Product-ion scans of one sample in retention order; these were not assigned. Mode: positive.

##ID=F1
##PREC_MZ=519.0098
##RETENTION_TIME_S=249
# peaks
(507.5067) 349
(507.1859) 250
(499.0058) 247
(498.4978) 932
(480.5118) 240
(480.4685) 349
(460.5092) 301
(451.4955) 736
(446.1770) 257
(442.9891) 531
(442.5253) 271
(442.4848) 1000
(438.3339) 264
(404.4846) 325

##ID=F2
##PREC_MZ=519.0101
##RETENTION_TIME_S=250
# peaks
(507.5087) 433
(499.4884) 295
(498.9859) 428
(498.5859) 344
(498.4973) 710
(481.0002) 295
(451.4965) 701
(442.4874) 1000
(426.9915) 277
(426.4694) 317
(424.4662) 290
(402.9092) 281
(378.6849) 335
(350.9000) 277

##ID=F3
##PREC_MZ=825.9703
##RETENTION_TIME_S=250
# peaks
(825.9708) 1000
(663.7347) 298
(634.5504) 279
(630.6860) 237
(624.7475) 256
(605.3021) 282
(596.8951) 237
(593.2201) 229
(525.2723) 229
(519.7995) 240
(512.8399) 233
(512.2767) 244
(373.7054) 210
(101.0713) 267

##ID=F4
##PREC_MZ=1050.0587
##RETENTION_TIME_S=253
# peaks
(1011.1310) 267
(1005.9890) 319
(930.6513) 243
(916.1373) 329
(876.0754) 267
(871.6514) 238
(822.8630) 238
(433.9657) 267
(429.2440) 257
(425.2825) 276
(292.1139) 252
(257.0881) 224
(186.0795) 257
(129.0533) 1000

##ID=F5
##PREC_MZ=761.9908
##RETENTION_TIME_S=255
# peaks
(691.2709) 458
(676.7390) 490
(673.7550) 418
(654.9451) 575
(608.7541) 431
(589.8705) 451
(565.9220) 444
(547.4175) 399
(545.8633) 418
(534.7886) 431
(514.3342) 529
(510.3686) 477
(302.1734) 503
(215.1389) 1000

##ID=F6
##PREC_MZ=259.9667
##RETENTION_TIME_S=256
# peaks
(254.9616) 594
(234.9498) 856
(218.9387) 495
(212.9205) 307
(200.9285) 1000
(198.9240) 693
(198.0034) 302
(172.9702) 342
(143.9643) 337
(135.9437) 411
(133.9780) 292
(103.0517) 327
(101.9508) 346
(97.9594) 629

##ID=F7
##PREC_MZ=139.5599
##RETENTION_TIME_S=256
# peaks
(136.9573) 524
(134.9824) 182
(134.9454) 635
(128.9675) 405
(120.9550) 468
(117.9469) 310
(116.9317) 1000
(101.9535) 357
(97.9938) 452

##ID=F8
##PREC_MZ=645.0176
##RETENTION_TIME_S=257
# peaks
(606.3504) 719
(546.2773) 951
(514.8926) 695
(420.4901) 671
(367.6553) 658
(363.6519) 1000
(359.2074) 744
(354.2033) 622
(343.1517) 646
(311.6833) 695
(295.9086) 634
(253.0958) 585
(202.1330) 744
(129.1054) 842

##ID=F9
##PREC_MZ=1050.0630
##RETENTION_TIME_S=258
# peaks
(940.2992) 216
(928.6671) 144
(916.6278) 148
(892.0759) 163
(879.6193) 265
(829.9573) 155
(628.3342) 155
(449.3439) 242
(431.2420) 212
(402.1944) 155
(367.1594) 242
(131.0620) 261
(130.1613) 144
(129.0533) 1000

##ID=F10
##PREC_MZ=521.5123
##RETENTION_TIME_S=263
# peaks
(507.5128) 557
(507.4849) 469
(498.4957) 1000
(480.5082) 333
(451.4947) 870
(430.1227) 323
(425.8285) 359
(424.4760) 458
(407.1588) 318
(404.4846) 354
(398.4911) 365
(391.8251) 328
(150.9694) 344
(135.0055) 318

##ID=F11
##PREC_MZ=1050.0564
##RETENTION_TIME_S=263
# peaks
(1005.9358) 228
(924.9531) 254
(907.6155) 254
(842.7285) 213
(553.3892) 284
(427.9009) 279
(393.0354) 218
(366.1419) 305
(205.0892) 411
(204.1299) 284
(186.0768) 269
(130.0614) 498
(129.0544) 1000
(126.0260) 223

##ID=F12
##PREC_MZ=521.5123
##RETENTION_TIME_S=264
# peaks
(507.4958) 760
(502.4952) 287
(499.5195) 287
(499.0027) 362
(498.4966) 748
(489.4912) 268
(463.0007) 291
(451.4908) 1000
(446.8415) 264
(443.0130) 437
(442.4870) 968
(425.8901) 303
(424.4836) 834
(395.4868) 398

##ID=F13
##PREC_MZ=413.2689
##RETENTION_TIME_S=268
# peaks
(372.8767) 502
(370.8856) 1000
(368.8879) 483
(355.8758) 517
(352.8724) 691
(324.8656) 391
(320.8890) 372
(316.8537) 406
(297.8941) 319
(294.8107) 333
(284.8936) 343
(274.8940) 386
(238.8795) 314
(187.0663) 324

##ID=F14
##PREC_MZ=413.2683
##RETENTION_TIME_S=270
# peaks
(370.8845) 1000
(352.8699) 652
(336.8633) 548
(319.3970) 504
(317.3552) 615
(316.8537) 622
(297.9044) 600
(293.9024) 504
(292.8984) 837
(248.9495) 570
(235.1538) 496
(198.0763) 541
(173.8639) 533
(152.9542) 563

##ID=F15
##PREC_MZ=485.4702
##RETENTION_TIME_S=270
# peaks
(447.8728) 581
(419.4949) 547
(406.8175) 513
(397.8677) 504
(390.9038) 504
(357.9400) 496
(349.9314) 504
(341.3513) 496
(338.8849) 556
(312.9189) 1000
(300.1310) 547
(294.9029) 752
(108.0443) 581
(104.0501) 521

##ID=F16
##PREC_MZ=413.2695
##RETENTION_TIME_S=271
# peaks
(372.8839) 729
(370.8817) 1000
(357.8383) 483
(356.8658) 500
(354.8715) 568
(352.8724) 661
(351.3774) 644
(334.8604) 992
(327.8965) 475
(326.8739) 610
(324.9158) 610
(322.3881) 568
(314.8535) 508
(272.1175) 636

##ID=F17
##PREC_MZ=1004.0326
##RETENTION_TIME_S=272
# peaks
(945.0073) 145
(944.1038) 124
(943.9924) 1000
(922.7754) 133
(897.9226) 121
(866.1897) 145
(846.7117) 121
(806.3906) 104
(781.3932) 166
(729.7111) 115
(671.7006) 166
(460.2299) 136
(381.2919) 115
(366.1457) 142

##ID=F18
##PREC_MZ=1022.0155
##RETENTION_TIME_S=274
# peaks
(945.0322) 437
(944.9841) 420
(944.0021) 1000
(912.7731) 496
(801.1489) 420
(752.6561) 471
(612.2454) 563
(368.1477) 487
(283.1395) 420
(274.0927) 462
(221.0968) 521
(204.0961) 563
(199.9939) 462
(103.0598) 437

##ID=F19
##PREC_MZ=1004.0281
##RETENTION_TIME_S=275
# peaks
(949.8373) 181
(945.0031) 494
(944.8573) 193
(943.9999) 1000
(943.7870) 169
(898.6026) 161
(834.6193) 213
(831.7011) 173
(800.5801) 181
(753.2131) 245
(496.8366) 205
(366.1343) 169
(252.1437) 197
(168.0638) 181

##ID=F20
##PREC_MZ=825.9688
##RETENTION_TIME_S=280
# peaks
(825.9719) 790
(822.0355) 776
(791.5062) 974
(727.6589) 1000
(724.2271) 750
(653.4588) 619
(649.2887) 592
(642.7886) 645
(524.7844) 684
(498.8081) 697
(456.3657) 658
(452.9157) 671
(208.0813) 671
(136.0736) 710

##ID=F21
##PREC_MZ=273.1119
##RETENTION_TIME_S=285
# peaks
(269.9191) 504
(234.9541) 1000
(231.9239) 488
(221.9470) 527
(216.9396) 708
(212.9380) 512
(197.0524) 536
(194.9072) 599
(191.9511) 512
(176.9001) 520
(171.9248) 606
(158.9291) 543
(154.9500) 575
(136.9014) 504

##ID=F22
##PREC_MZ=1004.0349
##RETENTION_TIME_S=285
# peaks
(945.0013) 132
(943.9964) 1000
(875.1567) 129
(865.6509) 142
(835.9480) 126
(794.6784) 132
(750.0322) 142
(741.7543) 111
(715.5980) 116
(653.8709) 140
(274.1007) 155
(271.1138) 166
(204.0901) 155
(188.1512) 126

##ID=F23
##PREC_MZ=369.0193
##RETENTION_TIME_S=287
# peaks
(360.3727) 817
(335.8837) 732
(329.9034) 829
(324.9158) 841
(314.0736) 780
(310.9354) 878
(283.8700) 805
(280.8835) 805
(277.9660) 817
(272.8928) 732
(230.1723) 878
(225.0113) 792
(224.9039) 756
(203.1444) 1000

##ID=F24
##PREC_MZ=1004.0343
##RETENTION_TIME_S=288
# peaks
(979.9424) 238
(966.7980) 252
(944.9976) 252
(943.9965) 1000
(941.0072) 266
(881.0601) 257
(862.7198) 234
(824.9538) 276
(816.7830) 220
(716.2370) 257
(648.3560) 299
(644.0052) 238
(513.4170) 238
(229.1590) 463

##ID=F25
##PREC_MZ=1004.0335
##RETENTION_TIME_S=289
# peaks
(1002.1522) 246
(973.3684) 194
(955.2733) 294
(945.0024) 483
(943.9942) 1000
(907.6695) 223
(906.7704) 194
(901.5641) 237
(879.6310) 208
(814.6003) 303
(757.7753) 204
(571.8031) 218
(451.4599) 208
(182.0457) 299

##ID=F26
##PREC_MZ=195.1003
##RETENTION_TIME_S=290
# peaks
(174.9719) 1000
(170.9685) 369
(170.9242) 403
(168.9267) 335
(165.9471) 483
(158.9717) 335
(152.9533) 403
(141.1391) 329
(134.9847) 369
(134.9451) 497
(131.9749) 409
(120.9550) 329
(116.9336) 678
(110.0143) 456

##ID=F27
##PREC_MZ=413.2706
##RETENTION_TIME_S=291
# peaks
(363.9175) 615
(352.8792) 769
(341.0756) 709
(340.3556) 709
(334.8667) 1000
(333.8588) 581
(332.8678) 547
(327.8641) 649
(303.8384) 590
(292.9062) 778
(290.9077) 547
(247.1910) 564
(214.0342) 530
(139.0051) 564

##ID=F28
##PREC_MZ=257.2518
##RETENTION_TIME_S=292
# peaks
(252.9491) 522
(236.9501) 916
(234.9505) 658
(233.0740) 439
(218.9372) 665
(216.9351) 529
(200.9262) 735
(198.9213) 1000
(170.9659) 419
(148.9230) 458
(146.9140) 452
(133.9785) 419
(106.9651) 587
(91.0544) 419

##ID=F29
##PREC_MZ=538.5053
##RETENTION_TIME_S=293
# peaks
(519.0103) 300
(510.5215) 300
(507.9885) 322
(507.5010) 418
(498.9979) 912
(498.4984) 1000
(492.4855) 313
(489.5000) 388
(480.4910) 890
(451.5014) 542
(442.4923) 604
(424.4753) 304
(395.4863) 308
(375.3847) 326

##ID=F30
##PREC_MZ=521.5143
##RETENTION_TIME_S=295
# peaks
(507.5003) 994
(498.4903) 927
(480.4831) 582
(465.9774) 384
(451.9991) 661
(451.4931) 1000
(443.0088) 367
(442.4802) 638
(428.8606) 446
(424.4761) 706
(386.4740) 396
(370.8409) 350
(370.0174) 401
(90.9785) 384

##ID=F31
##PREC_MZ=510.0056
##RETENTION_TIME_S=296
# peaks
(482.7951) 319
(475.4376) 374
(469.3387) 319
(451.4888) 411
(442.4854) 368
(440.9670) 368
(427.8556) 411
(402.8013) 313
(392.8658) 399
(390.8881) 344
(388.8895) 1000
(383.8299) 436
(380.2240) 399
(334.9433) 429

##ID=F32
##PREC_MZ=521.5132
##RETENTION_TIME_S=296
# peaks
(507.5050) 1000
(498.4965) 718
(481.4711) 311
(465.8528) 278
(451.4965) 447
(442.4965) 458
(434.4716) 264
(433.1742) 253
(430.9734) 253
(424.4763) 381
(413.3463) 264
(404.4909) 341
(395.9866) 267
(395.4818) 769

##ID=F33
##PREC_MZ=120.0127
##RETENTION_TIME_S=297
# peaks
(118.0571) 371
(116.9323) 379
(106.0645) 1000

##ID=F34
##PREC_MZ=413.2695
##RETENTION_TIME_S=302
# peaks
(370.8901) 542
(368.8914) 822
(352.8833) 500
(351.8961) 534
(334.8638) 610
(323.1854) 534
(316.8535) 737
(312.3723) 593
(292.9088) 1000
(285.9291) 602
(270.8845) 585
(265.1081) 508
(224.9039) 508
(97.9918) 534

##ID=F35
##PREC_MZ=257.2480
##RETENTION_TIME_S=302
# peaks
(252.9505) 733
(234.9412) 1000
(230.9540) 687
(219.0037) 550
(216.9319) 641
(212.9234) 771
(200.9290) 924
(198.9295) 824
(163.0221) 496
(142.0817) 481
(128.9856) 443
(124.9781) 450
(119.9612) 542
(102.0058) 466

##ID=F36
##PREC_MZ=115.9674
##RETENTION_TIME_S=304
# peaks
(115.9646) 380
(110.9741) 1000

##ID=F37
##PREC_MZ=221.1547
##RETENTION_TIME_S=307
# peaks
(204.8983) 464
(185.9085) 536
(182.9840) 416
(180.9277) 544
(176.9822) 1000
(172.9545) 448
(170.9668) 768
(162.9306) 440
(156.9756) 448
(152.9499) 640
(146.0998) 488
(134.9412) 584
(122.9482) 464
(101.9475) 472

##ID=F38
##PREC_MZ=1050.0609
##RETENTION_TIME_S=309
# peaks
(993.1882) 369
(944.9979) 261
(918.6509) 290
(870.1595) 335
(844.1445) 386
(843.1618) 347
(816.0209) 318
(805.6843) 284
(517.2707) 239
(493.3294) 278
(429.2481) 426
(275.0901) 330
(130.0592) 301
(129.0544) 1000

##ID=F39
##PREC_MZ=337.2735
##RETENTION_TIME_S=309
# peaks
(312.9330) 434
(312.9091) 794
(299.2008) 434
(297.9009) 419
(297.1457) 441
(296.9142) 427
(278.8915) 787
(276.8958) 427
(269.9256) 471
(252.9470) 412
(244.8747) 412
(186.9220) 441
(163.0348) 456
(152.9622) 1000

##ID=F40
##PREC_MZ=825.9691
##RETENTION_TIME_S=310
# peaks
(825.9720) 1000
(806.6957) 275
(765.0681) 300
(712.2107) 406
(694.6693) 375
(693.9421) 288
(644.0103) 325
(606.7817) 394
(576.3474) 381
(529.2709) 288
(527.3314) 275
(473.3353) 281
(260.1060) 312
(201.1241) 344

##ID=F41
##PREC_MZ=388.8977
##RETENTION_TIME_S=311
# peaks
(341.3439) 346
(341.1638) 417
(338.8629) 417
(317.9156) 385
(312.9213) 359
(300.8658) 404
(290.8959) 410
(280.8802) 365
(276.8953) 429
(274.8954) 397
(239.0210) 385
(212.9147) 391
(184.0706) 410
(149.0247) 1000

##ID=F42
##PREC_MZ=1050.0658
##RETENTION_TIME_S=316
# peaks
(956.2576) 105
(944.9796) 127
(944.0045) 114
(936.6594) 95
(930.7120) 137
(915.7819) 196
(896.1761) 137
(828.1235) 255
(431.3412) 101
(428.0408) 124
(301.1385) 144
(221.1235) 173
(186.0768) 216
(129.0531) 1000

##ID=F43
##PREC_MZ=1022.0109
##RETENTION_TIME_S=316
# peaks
(944.8817) 307
(944.0640) 626
(943.9957) 1000
(909.7753) 319
(901.9286) 276
(871.8099) 386
(828.7136) 442
(776.6717) 325
(761.7029) 325
(617.0857) 301
(401.2291) 368
(401.1972) 337
(150.9750) 307
(101.0013) 337

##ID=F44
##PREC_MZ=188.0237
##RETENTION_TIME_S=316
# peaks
(178.9202) 358
(173.1090) 415
(145.9483) 314
(134.9431) 1000
(134.0983) 333
(132.9392) 289
(128.9810) 415
(124.0188) 333
(119.9481) 314
(118.9997) 308
(116.9354) 333
(103.9608) 390
(97.9958) 314
(95.0493) 289

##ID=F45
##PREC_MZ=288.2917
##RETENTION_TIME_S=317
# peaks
(288.2877) 721
(266.9518) 549
(246.8938) 467
(243.0562) 467
(234.9524) 418
(230.9433) 615
(221.9262) 623
(220.9341) 467
(208.9117) 434
(203.9223) 451
(202.9402) 565
(194.9183) 484
(164.9846) 475
(106.0920) 1000

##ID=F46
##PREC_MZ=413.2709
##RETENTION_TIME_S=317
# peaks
(382.8713) 500
(371.9186) 507
(370.8858) 1000
(354.8904) 514
(352.8699) 479
(350.8869) 707
(334.8624) 864
(333.9170) 464
(330.3770) 507
(328.8883) 486
(316.8546) 464
(284.9137) 514
(281.8951) 486
(274.8997) 821

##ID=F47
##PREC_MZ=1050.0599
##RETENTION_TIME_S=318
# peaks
(1046.9833) 226
(1005.9800) 205
(964.5900) 200
(948.7090) 179
(943.9857) 368
(933.6225) 174
(885.6027) 205
(878.6338) 247
(833.9008) 279
(644.0405) 221
(447.2159) 232
(429.2976) 179
(130.1636) 363
(129.0534) 1000

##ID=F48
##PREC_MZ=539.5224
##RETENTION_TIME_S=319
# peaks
(510.5440) 144
(508.0095) 185
(507.4973) 531
(503.3075) 116
(499.5102) 121
(498.4953) 1000
(489.9801) 182
(489.4940) 261
(480.9888) 137
(480.4857) 423
(457.8021) 116
(451.4972) 211
(442.4801) 261
(424.4799) 206

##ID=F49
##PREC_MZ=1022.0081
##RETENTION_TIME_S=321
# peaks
(944.0019) 1000
(943.2184) 287
(911.5469) 368
(909.6192) 353
(889.2250) 412
(883.2944) 368
(875.6985) 368
(875.2509) 316
(837.6175) 309
(837.5599) 331
(811.7967) 316
(645.0511) 375
(557.7516) 338
(399.2066) 375

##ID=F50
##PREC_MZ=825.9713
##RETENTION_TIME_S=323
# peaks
(825.9758) 1000
(806.1306) 431
(739.4578) 325
(667.7245) 363
(644.0103) 375
(640.7971) 375
(629.9465) 369
(550.5697) 400
(481.1174) 312
(448.2308) 306
(418.8755) 431
(327.1078) 294
(292.1071) 306
(291.2200) 400

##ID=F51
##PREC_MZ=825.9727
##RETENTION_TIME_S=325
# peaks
(825.9706) 197
(766.6928) 150
(752.7053) 147
(751.0626) 131
(747.7175) 137
(701.7703) 178
(648.7969) 134
(644.9854) 131
(644.0103) 144
(637.2151) 153
(509.2811) 134
(438.1993) 256
(437.1989) 1000
(135.0009) 159

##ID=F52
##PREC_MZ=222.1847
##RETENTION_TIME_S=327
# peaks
(214.9144) 190
(200.9492) 225
(194.9925) 196
(176.9810) 294
(168.9059) 196
(162.9332) 235
(158.9722) 1000
(155.9749) 222
(153.9533) 225
(140.9602) 598
(128.8974) 212
(116.9301) 379
(101.9470) 183
(91.0658) 235

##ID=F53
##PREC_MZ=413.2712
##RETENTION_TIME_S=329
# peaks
(370.8924) 560
(368.8863) 746
(334.8653) 455
(326.9638) 470
(320.9047) 478
(316.8542) 918
(300.8036) 500
(294.8858) 522
(276.9449) 537
(251.1335) 552
(219.9236) 448
(216.9323) 560
(119.0830) 1000
(115.0769) 440

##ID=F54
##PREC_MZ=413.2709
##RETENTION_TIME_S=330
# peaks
(372.8864) 415
(370.8870) 949
(365.3693) 344
(353.8761) 354
(350.8767) 574
(334.8545) 590
(316.8464) 436
(314.8574) 400
(310.9163) 456
(293.8990) 472
(291.9099) 364
(248.8835) 349
(135.0772) 338
(119.0870) 1000

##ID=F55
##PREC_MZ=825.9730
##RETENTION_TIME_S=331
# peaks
(825.9681) 1000
(823.0400) 448
(749.0841) 440
(713.7145) 431
(710.7060) 379
(703.9493) 431
(681.8845) 474
(654.7414) 509
(639.8352) 396
(559.1155) 405
(551.8032) 422
(470.9223) 440
(437.1994) 793
(207.1435) 629

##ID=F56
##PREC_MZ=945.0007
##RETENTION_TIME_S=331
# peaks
(945.0125) 1000
(922.0621) 183
(830.6339) 202
(819.1165) 221
(817.3859) 221
(814.1288) 145
(809.5358) 225
(806.1193) 282
(675.8539) 169
(616.3394) 343
(496.2644) 221
(437.2013) 235
(396.4478) 333
(320.2625) 239

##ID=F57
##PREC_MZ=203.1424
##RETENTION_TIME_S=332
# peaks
(196.9044) 1000
(172.1154) 464
(158.9767) 402
(155.9575) 473
(152.9499) 661
(151.9522) 357
(149.1173) 375
(148.1153) 634
(145.9771) 491
(145.9507) 598
(131.9727) 447
(116.9340) 634
(101.9469) 589
(97.9899) 447

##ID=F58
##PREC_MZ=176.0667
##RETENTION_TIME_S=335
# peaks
(166.0292) 299
(159.9770) 373
(159.0596) 418
(157.9646) 637
(156.9628) 398
(154.9946) 284
(152.9548) 328
(149.0615) 1000
(147.1239) 289
(142.9846) 343
(138.9511) 512
(121.0296) 607
(116.9735) 403
(97.9898) 279

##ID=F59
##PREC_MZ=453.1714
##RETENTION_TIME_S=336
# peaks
(453.1767) 1000
(398.8448) 292
(391.8842) 329
(345.0123) 329
(319.0865) 553
(258.8206) 324
(235.0561) 292
(206.0394) 311
(197.0352) 306
(186.0252) 329
(182.0188) 343
(158.0497) 365
(136.0876) 297
(119.0859) 470

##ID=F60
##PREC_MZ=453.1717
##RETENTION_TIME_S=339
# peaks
(453.1753) 1000
(395.3034) 415
(386.8771) 401
(370.8932) 631
(358.8781) 395
(356.0110) 513
(348.8563) 388
(284.8701) 421
(263.9137) 421
(223.0305) 434
(214.9290) 415
(161.0890) 493
(143.0322) 460
(135.0888) 441

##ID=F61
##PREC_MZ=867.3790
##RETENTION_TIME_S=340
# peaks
(806.5601) 58
(732.6923) 62
(718.0383) 62
(634.8511) 64
(631.6910) 89
(585.2972) 72
(456.1625) 54
(455.1736) 101
(454.9977) 61
(454.1764) 394
(453.1706) 1000
(446.8709) 57
(393.3156) 94
(345.1675) 61

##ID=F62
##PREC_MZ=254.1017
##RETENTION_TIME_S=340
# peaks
(234.9505) 994
(219.9737) 418
(216.9271) 659
(197.0133) 406
(190.9212) 453
(172.0690) 465
(158.9993) 388
(144.9618) 435
(140.9642) 418
(136.9316) 394
(136.0852) 435
(135.0812) 724
(107.0886) 1000
(105.0696) 453

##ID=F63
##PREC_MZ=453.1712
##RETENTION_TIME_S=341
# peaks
(453.1765) 1000
(433.8578) 251
(419.8822) 300
(402.8452) 314
(399.3537) 304
(390.9510) 266
(353.8888) 251
(342.2564) 531
(329.8924) 338
(321.9737) 377
(301.1662) 314
(266.1493) 309
(265.0724) 304
(258.9198) 256

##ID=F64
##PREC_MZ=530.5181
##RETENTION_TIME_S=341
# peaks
(519.0225) 406
(514.4636) 290
(499.0185) 362
(489.4956) 322
(482.9394) 286
(482.8214) 286
(454.9892) 326
(451.4889) 303
(437.1956) 1000
(409.9142) 286
(396.8996) 272
(324.9875) 277
(183.0056) 263
(119.0822) 286

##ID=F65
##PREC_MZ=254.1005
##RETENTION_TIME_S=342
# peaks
(239.9374) 545
(236.8874) 561
(234.9442) 735
(230.9329) 508
(221.9855) 659
(221.9258) 561
(212.9176) 508
(194.9394) 477
(191.0175) 477
(183.9120) 545
(160.9804) 492
(135.0832) 1000
(128.9870) 523
(98.0025) 515

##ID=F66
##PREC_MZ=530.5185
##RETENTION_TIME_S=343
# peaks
(505.1128) 322
(498.4922) 342
(485.8741) 421
(471.8210) 388
(447.8517) 520
(446.9171) 335
(439.1884) 362
(437.1916) 1000
(430.7255) 467
(429.7884) 368
(400.8943) 388
(387.8485) 322
(140.1407) 342
(104.1029) 335

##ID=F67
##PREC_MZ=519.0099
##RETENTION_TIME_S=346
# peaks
(517.1848) 371
(514.5133) 416
(507.5016) 641
(483.8233) 382
(480.4920) 601
(477.9708) 376
(451.4940) 1000
(442.4853) 590
(438.2005) 466
(423.8513) 399
(423.3270) 371
(413.2815) 388
(395.4778) 393
(185.0737) 382

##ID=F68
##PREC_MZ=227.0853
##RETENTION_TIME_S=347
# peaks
(191.9400) 446
(184.9737) 831
(169.0534) 569
(165.9471) 446
(163.0577) 492
(162.0098) 615
(159.9972) 508
(158.9868) 500
(155.0020) 446
(142.9727) 531
(141.9607) 485
(140.9579) 746
(120.9540) 492
(101.9504) 1000

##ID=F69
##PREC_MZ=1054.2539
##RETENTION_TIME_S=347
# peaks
(981.2199) 206
(975.6857) 179
(951.6782) 176
(945.0228) 172
(944.9915) 168
(943.9975) 275
(943.5852) 172
(927.5696) 176
(914.6680) 206
(874.1620) 214
(358.1752) 1000
(340.1573) 195
(283.1126) 206
(129.0511) 756

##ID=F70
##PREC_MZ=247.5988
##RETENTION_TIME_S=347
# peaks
(223.9081) 268
(221.9321) 231
(203.0791) 237
(199.1111) 241
(172.0632) 247
(169.0519) 288
(166.9397) 261
(156.0444) 247
(155.0045) 398
(140.9869) 291
(135.0826) 652
(110.9769) 298
(107.0855) 1000
(105.0309) 254

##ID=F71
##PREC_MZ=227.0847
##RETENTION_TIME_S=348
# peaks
(200.9515) 386
(184.9707) 526
(181.0642) 386
(168.9551) 392
(166.9602) 614
(142.0176) 427
(141.1131) 450
(139.0051) 415
(136.0458) 404
(135.0795) 585
(124.9981) 368
(107.0863) 1000
(101.9515) 625
(97.9918) 392

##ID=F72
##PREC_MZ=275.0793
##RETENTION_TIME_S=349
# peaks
(270.0433) 387
(238.8918) 546
(234.9568) 587
(220.8753) 443
(216.9423) 546
(214.9164) 485
(212.9482) 505
(169.0541) 655
(158.9270) 562
(149.0542) 381
(148.0403) 392
(135.0812) 1000
(124.9937) 691
(99.9897) 608

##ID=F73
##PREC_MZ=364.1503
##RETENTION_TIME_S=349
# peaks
(341.1366) 286
(326.9170) 330
(323.2335) 291
(321.9165) 273
(314.8111) 256
(302.8896) 247
(290.9027) 379
(288.8644) 282
(219.9590) 264
(211.1036) 313
(174.9704) 251
(172.9421) 273
(154.9340) 1000
(136.9236) 797

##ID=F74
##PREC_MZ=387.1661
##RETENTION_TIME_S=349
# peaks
(342.1438) 64
(341.1309) 82
(261.1755) 53
(243.9196) 58
(242.9321) 53
(192.8830) 59
(191.9444) 53
(190.9565) 200
(172.9450) 196
(162.9687) 55
(155.9376) 68
(154.9352) 433
(140.9382) 55
(136.9227) 1000

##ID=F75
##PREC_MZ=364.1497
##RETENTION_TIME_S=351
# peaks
(343.2180) 242
(322.2273) 238
(310.9213) 312
(288.8847) 329
(285.8700) 234
(284.8783) 238
(243.1573) 238
(231.9845) 290
(213.9731) 303
(172.9412) 260
(154.9360) 273
(138.9206) 247
(136.9230) 1000
(110.9787) 303

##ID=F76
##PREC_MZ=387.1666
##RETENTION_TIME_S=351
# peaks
(377.1644) 160
(350.8441) 149
(341.1354) 160
(328.3940) 186
(312.9157) 144
(305.1048) 144
(296.8850) 184
(213.1151) 155
(210.8984) 228
(190.9586) 234
(174.9836) 149
(172.9432) 403
(154.9316) 523
(136.9235) 1000

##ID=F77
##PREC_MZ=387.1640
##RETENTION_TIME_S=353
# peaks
(341.1233) 408
(319.1943) 362
(318.1533) 493
(310.3660) 441
(306.9023) 460
(300.8485) 375
(299.8931) 533
(297.9009) 362
(290.8567) 368
(269.9290) 428
(244.1683) 388
(174.9810) 355
(154.9321) 1000
(136.9237) 967

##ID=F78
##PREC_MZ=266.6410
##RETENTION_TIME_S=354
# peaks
(245.0336) 434
(202.9912) 465
(184.0744) 943
(181.0240) 591
(169.0559) 623
(167.0437) 453
(162.9459) 535
(160.0459) 812
(155.0084) 1000
(149.0323) 440
(135.0818) 453
(113.9971) 434
(104.1085) 654
(98.9780) 465

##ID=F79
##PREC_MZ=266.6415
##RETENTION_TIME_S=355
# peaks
(264.2411) 702
(232.9281) 553
(229.9942) 468
(222.9353) 539
(212.9308) 489
(198.9679) 851
(185.0151) 695
(184.0768) 1000
(181.0340) 922
(169.0507) 801
(164.0528) 532
(112.9930) 759
(107.0874) 461
(104.1067) 468

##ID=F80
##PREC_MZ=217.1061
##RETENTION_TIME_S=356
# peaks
(200.9450) 526
(200.0001) 910
(195.9477) 406
(191.9428) 556
(184.9762) 466
(179.9932) 451
(170.9659) 1000
(161.0966) 444
(156.9382) 428
(155.0690) 421
(128.9885) 444
(123.0808) 481
(110.0373) 459
(107.0948) 504

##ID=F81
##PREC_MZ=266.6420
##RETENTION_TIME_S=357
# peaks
(264.9202) 494
(258.9839) 415
(230.9328) 421
(228.9601) 415
(189.0641) 421
(176.1227) 415
(172.0694) 476
(169.0529) 1000
(155.0027) 457
(148.0378) 433
(142.0461) 408
(140.9909) 439
(135.0826) 634
(112.9900) 616

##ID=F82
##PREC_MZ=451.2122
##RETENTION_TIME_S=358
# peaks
(451.2111) 1000
(404.8409) 190
(401.8672) 193
(388.9035) 172
(386.8458) 199
(361.9763) 214
(359.2425) 172
(359.1685) 178
(342.2454) 187
(339.0424) 193
(309.8624) 202
(249.1379) 169
(247.8391) 178
(214.0167) 205

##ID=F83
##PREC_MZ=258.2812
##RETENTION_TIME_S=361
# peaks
(258.2824) 531
(256.3038) 1000
(254.9628) 279
(253.9704) 279
(252.9550) 374
(236.9494) 574
(234.9442) 285
(216.9284) 351
(203.0564) 226
(200.9281) 705
(198.9239) 344
(178.0561) 233
(151.9277) 233
(134.9408) 210

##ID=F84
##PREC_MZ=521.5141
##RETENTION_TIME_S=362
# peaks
(507.5071) 1000
(498.4970) 583
(481.2234) 301
(474.8177) 306
(471.8253) 278
(451.5017) 782
(442.9795) 278
(433.4762) 292
(413.8684) 375
(408.9598) 356
(397.8676) 329
(395.4857) 528
(378.9405) 366
(184.0767) 991

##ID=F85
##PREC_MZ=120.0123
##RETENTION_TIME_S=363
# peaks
(116.9289) 661
(106.0675) 1000

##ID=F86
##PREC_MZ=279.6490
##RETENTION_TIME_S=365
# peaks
(258.9871) 361
(226.0185) 365
(210.9708) 553
(197.9866) 361
(194.9405) 370
(184.0728) 1000
(167.0514) 452
(149.0347) 356
(139.0309) 399
(136.9350) 543
(112.9929) 490
(109.0998) 577
(107.0845) 490
(104.1069) 851

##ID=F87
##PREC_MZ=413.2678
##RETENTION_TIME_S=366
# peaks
(372.8766) 394
(372.1335) 366
(370.8866) 583
(352.8803) 663
(332.8673) 354
(302.8851) 440
(274.8973) 389
(257.8879) 394
(256.1763) 389
(150.1276) 371
(135.0841) 354
(133.0658) 1000
(125.0582) 360
(117.0699) 548

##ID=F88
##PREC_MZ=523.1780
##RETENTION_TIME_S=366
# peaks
(520.3561) 332
(438.9174) 233
(381.7817) 319
(380.1812) 315
(358.9233) 246
(322.0987) 241
(283.9839) 241
(232.9403) 241
(185.0773) 759
(184.0755) 1000
(140.0277) 241
(125.0003) 233
(123.1206) 259
(104.1078) 672

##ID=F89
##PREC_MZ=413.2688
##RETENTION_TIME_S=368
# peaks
(373.0440) 553
(370.8878) 991
(368.8882) 781
(363.8568) 544
(352.8754) 1000
(346.8630) 544
(324.8512) 588
(316.8577) 895
(311.9223) 588
(248.1368) 640
(192.9588) 588
(171.0101) 588
(163.0170) 544
(145.1056) 553

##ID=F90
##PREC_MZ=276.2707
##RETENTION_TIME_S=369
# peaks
(276.2704) 1000
(270.9336) 330
(265.9221) 330
(234.9516) 646
(233.9224) 359
(223.8813) 287
(222.9383) 344
(220.9370) 297
(200.9255) 450
(186.9356) 368
(155.9227) 311
(142.0176) 364
(118.9193) 325
(116.9354) 421

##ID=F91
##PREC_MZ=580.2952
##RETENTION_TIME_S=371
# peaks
(534.2909) 354
(510.2157) 385
(484.8263) 323
(478.2599) 472
(454.4629) 318
(450.2311) 431
(449.7953) 313
(435.8208) 390
(419.1798) 308
(361.8892) 302
(223.9468) 333
(184.0841) 374
(181.0455) 302
(104.1084) 1000

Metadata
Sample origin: Homo sapiens
Mass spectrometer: maXis
Preparation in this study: Mucus samples analysed by UPLC-MS/MS on a maXis QTOF instrument.
Material: lung mucus (sputum)
Project: CF sinusitis samples
Keywords: cystic fibrosis, sinusitis, sputum
